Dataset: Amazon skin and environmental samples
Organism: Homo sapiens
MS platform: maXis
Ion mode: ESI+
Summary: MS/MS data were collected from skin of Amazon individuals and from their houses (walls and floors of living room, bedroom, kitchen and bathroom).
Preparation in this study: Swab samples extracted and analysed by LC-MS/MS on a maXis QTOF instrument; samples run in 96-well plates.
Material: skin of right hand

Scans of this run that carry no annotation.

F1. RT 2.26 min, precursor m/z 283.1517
**>50%** 223.094 283.153
**20-50%** 85.101 116.073 117.058 127.044 167.110 169.048 183.106 192.085 200.029 201.186 222.143 225.109 250.050 251.101 263.098 264.041

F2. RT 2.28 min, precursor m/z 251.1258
**>50%** 251.128
**5-20%** 98.984 105.072 137.100 153.109 164.902 173.091 187.081 191.108 193.059 194.149 201.031 208.114 209.076 211.136 224.130 225.110 235.106

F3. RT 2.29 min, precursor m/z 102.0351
**>50%** 79.020 88.025
**20-50%** 84.962 97.027
**5-20%** 88.071 95.043 96.938 98.057

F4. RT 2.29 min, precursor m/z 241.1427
**>50%** 99.046 241.141
**20-50%** 126.955 143.111 149.099 165.096 166.099 168.062 177.090 183.111 199.007 206.023 218.061 221.035 223.097 223.131 225.107 232.080

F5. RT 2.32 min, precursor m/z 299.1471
**>50%** 257.246 297.130 299.143
**20-50%** 109.065 124.991 153.053 170.052 182.042 197.154 209.080 217.120 221.228 229.064 237.070 239.238 241.081 264.170 269.073

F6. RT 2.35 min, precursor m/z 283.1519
**>50%** 283.151
**20-50%** 223.095
**5-20%** 117.071 143.102 158.086 159.130 167.074 178.056 183.108 191.185 239.086 245.880 247.133 249.109 263.166 265.143 267.128 277.097

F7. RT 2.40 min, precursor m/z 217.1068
**>50%** 99.046 101.058 113.973 116.073 127.071 137.095 138.041 154.122 155.070 158.083 164.081 183.103 199.150 217.104
**20-50%** 115.043 128.061 153.092 175.095

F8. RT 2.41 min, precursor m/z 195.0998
**>50%** 98.992 109.033 109.081 171.955
**20-50%** 107.048 108.079 134.058 150.091 151.040 151.109 153.100 153.949 155.106 162.065 168.067 172.973 177.127 179.037

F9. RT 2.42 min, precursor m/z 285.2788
**>50%** 285.279
**20-50%** 97.067 117.094 139.116 191.053 199.068 209.038 223.136 245.060 249.125 249.152 252.097 253.088 264.167 267.232 269.153
**5-20%** 125.094 205.122

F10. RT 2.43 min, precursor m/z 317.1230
**>50%** 123.085 167.038 175.100 178.063 179.034 192.090 195.066 196.076 197.081 209.080 210.080 227.089 229.070 241.038 263.176 266.067 281.100 282.100

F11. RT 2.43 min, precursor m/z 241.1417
**>50%** 241.142
**20-50%** 95.051 107.085 127.015 167.030 169.051 172.099 181.086 183.096 184.067 184.134 197.037 201.104 207.108 207.142 225.154
**5-20%** 158.083 223.136

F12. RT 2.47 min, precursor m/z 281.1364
**>50%** 185.085 259.062 281.136
**20-50%** 139.038 149.025 187.059 195.100 197.118 199.066 219.081 220.074 221.073 223.092 233.026 233.159 241.146 243.064 250.143

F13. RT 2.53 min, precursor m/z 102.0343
**>50%** 79.019 88.026 97.026
**20-50%** 84.961

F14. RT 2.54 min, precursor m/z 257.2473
**>50%** 257.245
**20-50%** 83.071 93.072 133.066 183.111 216.083 238.100 239.091
**5-20%** 109.098 117.056 134.083 137.060 167.074 181.115 215.964 221.117 240.045 241.063

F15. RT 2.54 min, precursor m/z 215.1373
**>50%** 215.139
**20-50%** 155.104 197.108 198.151
**5-20%** 93.069 99.050 107.048 109.069 109.096 112.083 133.127 135.089 154.120 169.087 180.006 197.125 197.149 199.155

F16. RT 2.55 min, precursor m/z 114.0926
**>50%** 114.092
**5-20%** 91.026 97.063

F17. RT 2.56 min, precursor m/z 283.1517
**>50%** 283.152
**20-50%** 219.101
**5-20%** 85.069 139.038 153.090 165.093 167.074 170.055 185.099 207.103 209.119 223.097 227.907 243.048 247.133 264.168 265.142 266.119

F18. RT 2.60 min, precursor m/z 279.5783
**>50%** 149.022 268.070
**20-50%** 185.082 223.051 225.145 259.062 277.077
**5-20%** 115.040 115.080 131.023 139.083 183.065 192.075 211.029 211.081 222.089 226.152 261.981

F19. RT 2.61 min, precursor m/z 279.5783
**>50%** 259.063 268.073
**20-50%** 82.041 97.033 98.978 149.020 152.989 209.079 211.057 219.061 223.056 232.067 232.171 235.094 251.085 259.246 263.094 269.074

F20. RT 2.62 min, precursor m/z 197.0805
**>50%** 125.058 151.037 182.056 197.079
**20-50%** 95.049 129.058 137.058 137.098 139.074 149.972 151.114 153.087 153.124 154.967 179.083 179.103 181.085 182.103

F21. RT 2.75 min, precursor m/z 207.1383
**>50%** 95.085 99.046 107.050 123.081 207.136
**20-50%** 108.093 109.068 119.093 122.033 125.093 125.986 149.063 149.091 150.100 173.134 185.082 190.136 197.076

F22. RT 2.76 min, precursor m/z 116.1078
**>50%** 116.108
**5-20%** 99.048

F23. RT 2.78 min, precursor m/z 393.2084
**>50%** 393.210
**5-20%** 95.087 172.093 209.076 294.132 391.217
**<5%** 113.132 172.062 173.094 193.059 203.142 213.128 227.072 256.090 267.086 268.254 323.226 362.116

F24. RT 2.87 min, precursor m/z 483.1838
**>50%** 483.185
**20-50%** 267.156
**5-20%** 137.061 172.096 181.049 225.112 239.093 251.126 269.098 281.143 283.149 315.121 481.261
**<5%** 85.039 239.125 265.136 323.151 465.261

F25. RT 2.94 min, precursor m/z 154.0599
**>50%** 154.060
**20-50%** 127.036
**5-20%** 86.975 105.025 107.090 109.069 109.102 113.964 121.047 131.032 134.049 135.098 137.100 141.051 142.043 143.057 147.026 151.038

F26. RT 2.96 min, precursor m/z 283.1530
**>50%** 283.150
**20-50%** 107.085 155.103 167.105 209.081 247.133 265.143
**5-20%** 95.047 97.065 187.119 195.037 197.050 203.095 205.862 223.092 263.146 266.142 267.150

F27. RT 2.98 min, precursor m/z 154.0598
**>50%** 154.060
**20-50%** 95.051 95.088 127.035
**5-20%** 81.995 93.072 94.024 101.042 109.073 109.102 111.079 113.045 113.964 121.049 125.078 128.043 141.050 143.028

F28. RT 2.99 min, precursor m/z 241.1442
**>50%** 109.066 127.112 143.107 181.125 224.147 241.140
**20-50%** 121.065 123.085 137.065 139.109 155.108 169.012 173.070 180.116 195.139 221.086 222.104 239.082

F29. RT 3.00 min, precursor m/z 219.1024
**>50%** 219.099
**20-50%** 174.069
**5-20%** 119.091 134.037 137.037 139.020 139.036 141.090 156.070 158.084 165.124 184.005 185.020 186.066 188.085 189.094 195.077 208.073

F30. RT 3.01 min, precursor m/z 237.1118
**>50%** 189.090 219.101 237.110
**20-50%** 93.074 95.089 107.087 127.038 139.114 141.053 142.069 157.070 164.083 169.049 174.013 174.068 175.088 185.026 219.141
